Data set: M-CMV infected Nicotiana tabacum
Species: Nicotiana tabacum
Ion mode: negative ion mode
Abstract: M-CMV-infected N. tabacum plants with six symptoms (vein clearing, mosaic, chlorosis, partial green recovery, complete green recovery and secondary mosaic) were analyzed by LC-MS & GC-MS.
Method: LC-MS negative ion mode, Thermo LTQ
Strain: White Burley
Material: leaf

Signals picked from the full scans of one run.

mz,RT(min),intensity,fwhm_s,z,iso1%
307.1,1.80,1.3e4,2,1,17
354.9,1.87,1.1e4,2,1,16
315.1,1.91,1.4e4,2,1,18
172.1,1.91,1.6e5,2,1,10
171.1,1.91,8.0e4,2,-,-
170.1,1.91,4.9e4,2,-,-
169.1,1.92,1.6e4,2,-,-
337.1,1.94,1.3e5,2,1,18
353.2,1.94,1.2e4,2,1,19
164.0,1.95,4.3e5,2,1,12
243.1,1.95,8.6e3,2,-,-
515.2,1.97,1.0e4,1,-,-
241.1,2.01,1.3e4,2,1,22
186.1,2.02,3.2e4,2,1,13
129.0,2.10,7.7e3,4,-,-
367.1,2.14,5.3e4,2,1,19
648.4,2.16,1.4e4,3,1,62
208.1,2.17,1.1e6,2,1,13
417.1,2.17,2.3e5,2,1,26
416.3,2.17,4.3e4,2,-,-
254.0,2.17,1.8e4,1,-,-
625.6,2.17,1.8e4,2,-,-
439.3,2.17,1.4e4,2,1,35
253.3,2.17,8.4e3,2,-,-
207.1,2.17,8.3e4,2,-,-
415.3,2.17,9.5e3,2,-,-
626.0,2.17,8.6e3,2,1,45
412.1,2.18,2.2e4,1,1,27
249.0,2.19,8.9e3,2,1,24
203.1,2.19,3.7e5,2,1,12
407.0,2.19,3.7e4,1,1,25
429.2,2.19,7.8e3,2,1,32
247.1,2.23,2.1e4,2,1,14
351.2,2.26,8.5e3,2,1,19
337.1,2.29,3.8e4,2,1,19
215.1,2.31,1.1e4,2,1,12
307.2,2.33,7.7e3,2,1,19
279.1,2.34,9.0e3,4,1,22
371.1,2.40,1.6e4,2,1,20
368.0,2.40,8.6e3,2,1,39
